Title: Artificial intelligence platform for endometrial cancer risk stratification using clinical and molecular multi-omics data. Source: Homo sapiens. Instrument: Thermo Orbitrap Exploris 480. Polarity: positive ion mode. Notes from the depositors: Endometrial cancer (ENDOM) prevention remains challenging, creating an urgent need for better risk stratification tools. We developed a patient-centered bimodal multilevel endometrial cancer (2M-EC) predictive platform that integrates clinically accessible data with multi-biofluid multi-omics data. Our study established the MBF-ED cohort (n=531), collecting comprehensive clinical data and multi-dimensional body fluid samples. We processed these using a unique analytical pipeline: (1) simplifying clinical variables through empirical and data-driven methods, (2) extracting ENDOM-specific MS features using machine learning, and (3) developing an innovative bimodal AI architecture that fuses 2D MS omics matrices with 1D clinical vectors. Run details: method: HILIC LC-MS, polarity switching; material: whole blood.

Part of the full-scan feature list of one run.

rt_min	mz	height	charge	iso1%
4.21	301.119	2.2e6	1	20
4.21	100.112	1.5e6	1	8
4.21	302.103	1.2e6	1	20
4.21	87.092	1.0e6	-	-
4.21	664.346	8.3e5	1	36
4.22	198.124	2.7e6	1	10
4.22	266.114	1.7e6	1	12
4.22	144.066	1.3e6	-	-
4.22	341.111	6.4e5	-	-
4.24	160.076	5.0e6	1	11
4.24	127.098	3.8e6	-	-
4.24	207.113	2.4e6	1	13
4.24	197.128	5.7e5	-	-
4.25	85.076	1.2e6	-	-
4.26	414.300	4.5e6	1	28
4.26	640.346	1.2e6	1	31
4.26	454.293	1.0e6	1	31
4.26	318.228	6.2e5	-	-
4.26	622.335	5.5e5	-	-
4.27	703.201	3.4e6	1	37
4.27	647.235	1.6e6	1	40
4.27	315.134	1.4e6	1	17
4.27	252.171	1.0e6	-	-
4.27	723.299	8.4e5	1	51
4.27	529.208	5.8e5	1	36
4.27	218.093	5.2e5	-	-
4.28	107.049	6.0e5	-	-
4.28	461.156	5.1e5	-	-
4.29	86.097	1.9e6	1	5
4.29	158.118	1.3e6	1	9
4.29	230.096	8.2e5	1	27
4.29	443.145	7.5e5	-	-
4.29	283.108	5.5e5	-	-
4.30	203.139	1.3e6	1	9
4.30	129.102	8.0e5	-	-
4.31	173.071	7.3e5	-	-
4.31	315.145	6.6e5	1	21
4.31	190.098	6.6e5	-	-
4.32	115.050	1.7e6	-	-
4.32	267.980	5.6e5	-	-
4.33	246.124	1.4e6	1	15
4.33	265.982	6.2e5	-	-
4.33	112.087	6.2e5	-	-
4.33	272.186	6.1e5	-	-
4.33	70.065	5.5e5	-	-
4.35	258.170	2.3e6	1	14
4.35	330.228	1.8e6	-	-
4.35	130.097	1.1e6	-	-
4.36	135.003	6.5e5	-	-
4.37	290.142	2.7e6	1	15
4.37	374.254	6.1e5	1	28
4.37	262.112	5.1e5	-	-
4.38	306.102	5.6e6	1	16
4.39	621.211	2.6e6	1	37
4.39	582.246	2.3e6	-	-
4.39	583.757	2.0e6	1	12
4.39	581.239	1.9e6	-	-
4.39	516.153	1.8e6	1	32
4.39	145.076	5.1e5	-	-
4.40	146.118	7.3e5	-	-
4.41	603.293	4.0e6	1	35
4.41	361.274	2.0e6	1	31
4.41	85.029	1.7e6	-	-
4.41	187.097	7.7e5	-	-
4.41	659.259	6.1e5	1	28
4.42	643.285	1.7e6	1	34
4.42	621.303	1.3e6	1	32
4.42	71.060	1.2e6	-	-
4.42	496.172	5.5e5	-	-
4.42	341.305	5.4e5	1	26
4.43	208.170	1.5e6	-	-
4.43	486.379	1.0e6	1	29
4.43	581.309	7.3e5	1	28
4.43	339.290	6.7e5	1	24
4.45	118.086	2.4e6	1	6
4.45	173.129	2.1e6	1	10
4.45	266.139	9.9e5	1	23
4.46	144.113	6.4e5	-	-
4.47	337.274	1.8e6	1	23
4.47	579.293	1.3e6	1	34
4.47	471.176	7.9e5	-	-
4.47	619.286	7.0e5	1	29
4.47	192.102	5.9e5	-	-
4.48	262.119	1.7e6	1	12
4.48	226.082	9.3e5	1	11
4.51	448.306	6.9e5	1	36
4.51	510.280	6.1e5	1	38
4.52	412.285	4.4e6	1	32
4.52	430.295	2.2e6	1	30
4.52	488.298	1.4e6	1	33
4.52	466.316	6.6e5	1	34
4.53	337.253	6.7e5	1	32
4.56	104.102	1.8e6	-	-
4.57	104.113	8.0e5	-	-
4.58	210.050	3.7e6	1	10
4.58	105.104	9.4e5	-	-
4.58	438.298	6.0e5	-	-
4.59	166.082	2.2e6	-	-
4.59	166.079	1.3e6	-	-
4.59	226.024	1.1e6	-	-
4.60	509.335	1.8e6	1	28
4.60	281.107	1.1e6	-	-
4.60	93.070	6.4e5	-	-
4.60	89.035	5.3e5	-	-
4.61	244.080	3.1e6	1	11
4.61	131.049	3.0e6	1	13
4.61	104.103	2.0e6	-	-
4.61	649.250	5.4e5	-	-
4.62	149.060	5.6e6	1	11
4.62	104.104	2.6e6	-	-
4.62	475.133	2.6e6	1	28
4.62	107.049	2.1e6	1	8
4.62	244.155	1.9e6	1	17
4.62	160.095	9.3e5	-	-
4.62	79.054	7.8e5	-	-
4.62	190.086	6.2e5	-	-
4.62	167.083	5.5e5	-	-
4.63	243.053	5.1e6	1	15
4.63	458.347	4.7e6	1	32
4.63	91.054	2.1e6	1	8
4.63	701.204	1.6e6	1	40
4.63	143.073	1.4e6	1	13
4.63	121.078	7.9e5	-	-
4.63	77.039	6.1e5	-	-
4.63	491.107	6.0e5	-	-
4.63	203.082	5.9e5	-	-
4.63	717.178	5.8e5	-	-
4.63	615.244	5.8e5	-	-
4.63	615.315	5.3e5	-	-
4.65	631.240	5.3e6	1	40
4.65	227.079	2.6e6	1	17
4.65	653.222	2.1e6	1	39
4.65	160.076	2.0e6	1	15
4.65	669.195	1.9e6	1	40
4.65	518.322	1.6e6	1	30
4.65	307.044	1.4e6	-	-
4.65	260.053	1.4e6	-	-
4.65	115.054	9.3e5	-	-
4.65	117.057	8.8e5	-	-
4.65	780.552	7.8e5	1	57
4.65	313.080	6.0e5	-	-
4.66	132.081	3.4e6	1	10
4.66	192.066	3.0e6	1	11
4.66	534.295	1.7e6	1	34
4.66	94.065	1.5e6	-	-
4.66	189.068	1.2e6	-	-
4.66	142.065	1.2e6	-	-
4.66	130.065	1.0e6	-	-
4.66	206.094	5.9e5	-	-
4.66	166.097	5.1e5	-	-
4.67	796.524	9.0e5	1	35
4.67	116.071	7.4e5	-	-
4.67	136.076	6.2e5	-	-
4.68	546.353	6.6e5	-	-
4.68	705.200	5.2e5	-	-
4.69	209.092	2.8e6	1	10
4.69	265.035	2.0e6	1	14
4.69	85.029	1.8e6	-	-
4.69	281.009	7.5e5	-	-
4.69	174.055	5.2e5	-	-
4.70	319.136	1.1e6	-	-
4.70	253.056	8.6e5	-	-
4.70	132.095	7.1e5	-	-
4.70	335.110	6.8e5	-	-
4.71	175.119	1.6e6	-	-
4.71	132.096	1.0e6	-	-
4.71	246.095	1.0e6	-	-
4.71	189.123	6.6e5	-	-
4.72	173.081	9.2e5	-	-
4.72	379.137	8.2e5	-	-
4.72	87.094	5.1e5	-	-
4.73	456.332	5.8e6	1	29
4.73	118.086	3.3e6	-	-
4.73	89.035	1.9e6	-	-
4.73	363.163	9.9e5	-	-
4.74	220.108	2.1e6	-	-
4.74	133.099	6.9e5	-	-
4.74	186.087	6.3e5	-	-
4.74	203.040	6.2e5	-	-
4.74	159.077	5.6e5	-	-
4.76	633.255	4.0e6	1	34
4.76	176.066	3.1e6	1	10
4.76	219.134	1.2e6	-	-
4.76	655.238	1.1e6	1	32
4.76	275.111	8.9e5	-	-
4.76	114.055	6.4e5	-	-
4.76	192.040	5.4e5	-	-
4.77	423.163	8.1e5	-	-
4.79	158.118	5.3e6	1	9
4.79	497.343	2.8e6	-	-
4.79	520.340	2.7e6	1	31
4.79	522.356	1.6e6	1	28
4.79	544.339	7.7e5	1	34
4.79	451.136	7.4e5	1	28
4.79	644.494	7.2e5	1	23
4.79	600.468	6.7e5	-	-
4.79	807.572	6.4e5	-	-
4.79	512.416	5.9e5	-	-
4.79	310.133	5.6e5	-	-
4.79	556.442	5.5e5	1	35
4.79	688.520	5.2e5	-	-
4.80	220.118	3.4e6	1	13
4.80	252.171	1.2e6	-	-
4.80	665.245	1.2e6	1	38
4.80	454.316	1.0e6	1	37
4.80	169.134	7.6e5	-	-
4.80	599.249	7.0e5	1	39
4.81	84.081	1.1e6	-	-
4.81	100.076	1.0e6	-	-
4.81	296.149	9.1e5	-	-
4.81	255.091	7.3e5	-	-
4.81	288.254	7.0e5	1	20
4.81	617.260	5.3e5	1	35
4.82	85.076	2.7e6	1	6
4.82	159.113	1.5e6	1	9
4.82	242.100	1.3e6	-	-
4.82	202.119	1.2e6	-	-
4.82	72.081	6.1e5	-	-
4.83	263.139	9.8e5	-	-
4.83	70.065	7.8e5	-	-
4.83	112.087	7.7e5	-	-
4.84	231.084	1.5e6	-	-
4.84	589.302	8.1e5	-	-
4.85	182.058	6.7e5	-	-
4.87	247.177	2.4e6	1	16
4.88	411.049	1.4e6	1	15
4.88	430.316	6.7e5	1	32
4.89	261.181	4.5e6	1	13
4.89	87.100	4.4e6	-	-
4.89	283.163	1.3e6	-	-
4.89	74.097	7.4e5	-	-
4.90	158.040	8.5e5	-	-
4.90	104.102	7.0e5	-	-
4.91	228.011	1.4e6	-	-
4.91	449.005	8.9e5	-	-
4.91	433.031	8.4e5	-	-
4.91	104.102	7.6e5	-	-
4.91	427.023	5.8e5	-	-
4.91	259.959	5.4e5	-	-
4.92	247.202	1.6e6	1	14
4.92	243.985	1.4e6	-	-
4.92	80.050	6.8e5	-	-
4.93	118.092	2.1e6	1	9
4.93	148.097	1.1e6	-	-
4.93	118.094	1.0e6	-	-
4.93	118.095	5.1e5	-	-
4.94	119.084	1.4e6	-	-
4.95	273.122	1.6e6	-	-
5.00	276.181	9.3e5	-	-
5.00	178.086	5.9e5	-	-
5.01	264.269	1.4e6	1	28
5.01	204.044	1.1e6	1	8
5.02	380.256	1.2e6	1	21
5.02	591.318	9.7e5	1	38
5.02	381.315	6.1e5	1	24
5.03	85.028	9.3e5	-	-
5.04	104.102	1.6e6	-	-
5.04	378.240	8.9e5	1	18
5.04	87.026	8.3e5	-	-
5.06	104.053	5.3e6	1	4
5.06	102.055	1.1e6	-	-
5.06	262.253	1.0e6	1	27
5.06	194.022	7.2e5	-	-
5.07	158.067	2.6e6	1	4
5.07	115.062	7.9e5	-	-
5.08	71.060	1.4e6	-	-
5.09	85.029	1.9e6	1	7
5.09	179.005	1.4e6	-	-
5.09	88.039	9.4e5	-	-
5.09	159.065	8.5e5	-	-
5.09	200.041	7.7e5	-	-
5.09	72.081	7.5e5	-	-
5.11	139.050	1.5e6	1	7
5.11	196.023	1.2e6	-	-
5.12	664.369	5.8e5	1	41
5.13	180.049	2.6e6	-	-
5.13	98.035	8.6e5	-	-
5.15	216.033	5.4e5	-	-
5.15	321.976	5.3e5	-	-
5.17	262.038	2.0e6	-	-
5.18	306.002	5.4e5	-	-
5.19	302.196	1.1e6	1	16
5.19	87.055	9.3e5	-	-
5.20	601.266	2.9e6	1	39
5.20	260.150	2.8e6	1	13
5.20	150.077	1.6e6	1	6
5.20	169.986	1.4e6	-	-
5.20	821.887	1.3e6	1	23
5.20	418.143	1.1e6	1	20
5.20	623.248	1.0e6	1	43
5.20	859.843	9.8e5	1	21
5.20	245.075	9.7e5	-	-
5.20	620.400	8.2e5	1	30
5.20	160.037	8.2e5	-	-
5.20	299.123	5.1e5	-	-
5.20	73.028	5.1e5	-	-
5.21	299.139	3.8e6	1	18
5.21	246.095	2.0e6	-	-
5.21	171.077	1.9e6	-	-
5.21	795.059	9.1e5	-	-
5.21	843.869	7.9e5	1	24
5.21	291.143	7.2e5	-	-
5.21	420.015	5.5e5	-	-
5.21	748.262	5.1e5	-	-
5.22	122.081	3.1e6	1	6
5.22	640.369	2.5e6	1	42
5.22	104.053	1.1e6	-	-
5.22	246.145	7.6e5	-	-
5.22	372.155	5.8e5	-	-
5.23	110.071	2.0e6	1	5
5.23	104.104	1.1e6	-	-
5.23	638.354	8.8e5	1	42
5.24	256.093	6.1e5	-	-
5.25	212.103	5.8e6	1	12
5.25	496.340	5.8e6	1	25
5.25	120.081	2.7e6	-	-
5.25	520.340	1.5e6	1	26
5.25	618.384	1.5e6	1	38
5.25	524.371	1.4e6	1	28
5.25	522.355	8.8e5	-	-
5.25	127.050	8.3e5	-	-
5.25	86.060	6.4e5	-	-
5.25	213.027	6.0e5	-	-
5.27	350.121	5.6e6	1	17
5.27	310.129	4.2e6	1	20
5.27	206.102	2.9e6	1	9
5.27	366.095	2.9e6	1	21
5.27	205.097	2.7e6	-	-
5.27	197.053	2.6e6	-	-
5.27	87.055	2.4e6	-	-
5.27	84.081	2.2e6	-	-
5.27	73.029	1.7e6	-	-
5.27	241.080	1.7e6	-	-
5.27	758.569	1.4e6	1	45
5.27	471.272	1.3e6	1	31
5.27	124.087	1.1e6	-	-
5.27	195.088	1.0e6	-	-
5.27	292.118	9.1e5	-	-
5.27	242.161	8.7e5	-	-
5.27	782.568	8.2e5	1	58
5.27	682.380	8.2e5	1	31
5.27	487.245	7.7e5	1	42
5.27	376.051	7.5e5	-	-
5.27	221.092	6.5e5	-	-
5.27	120.102	6.3e5	-	-
5.27	178.107	6.3e5	-	-
5.27	201.984	6.2e5	-	-
5.27	144.081	5.5e5	-	-
5.27	394.245	5.4e5	-	-
5.27	162.091	5.1e5	-	-
5.28	108.011	4.0e6	-	-
5.28	146.060	2.5e6	1	11
5.28	170.092	2.3e6	-	-
5.28	237.087	2.2e6	1	11
5.28	251.037	2.2e6	-	-
5.28	157.097	2.0e6	1	10
5.28	626.080	1.9e6	1	24
5.28	501.066	1.8e6	1	17
5.28	247.039	1.5e6	-	-
5.28	95.061	1.3e6	-	-
5.28	751.095	1.2e6	-	-
5.28	876.109	1.1e6	1	38
5.28	114.055	9.6e5	-	-
5.28	1001.125	7.6e5	1	44
5.28	583.255	7.1e5	-	-
5.28	127.021	6.6e5	-	-
5.28	344.207	5.9e5	-	-
5.28	1024.106	5.1e5	-	-
5.29	389.132	1.6e6	1	19
5.29	148.004	1.3e6	-	-
5.29	405.106	1.2e6	-	-
5.29	438.234	9.7e5	-	-
5.29	584.261	7.2e5	-	-
5.29	220.108	5.6e5	-	-
5.30	148.097	6.3e6	1	9
5.30	74.024	3.2e6	-	-
5.30	616.369	1.8e6	1	40
5.30	301.118	1.7e6	1	22
5.30	228.098	1.4e6	-	-
5.30	349.139	1.3e6	1	26
5.30	1055.551	1.1e6	1	52
5.30	539.270	9.2e5	2	37
5.30	615.244	6.9e5	1	44
5.30	1077.534	6.7e5	1	76
5.30	539.022	6.2e5	-	-
5.30	784.583	5.7e5	-	-
5.31	95.049	6.0e6	-	-
5.31	175.119	4.2e6	-	-
5.31	230.046	1.1e6	-	-
5.31	1023.106	1.1e6	-	-
5.31	103.054	9.9e5	-	-
5.31	182.092	7.7e5	-	-
5.32	130.086	4.4e6	-	-
5.32	141.066	3.9e6	1	7
5.32	137.060	1.2e6	-	-
5.32	455.261	8.2e5	-	-
5.32	960.599	6.0e5	1	57
5.32	287.117	6.0e5	-	-
5.32	72.084	5.9e5	-	-
5.33	216.030	1.3e6	-	-
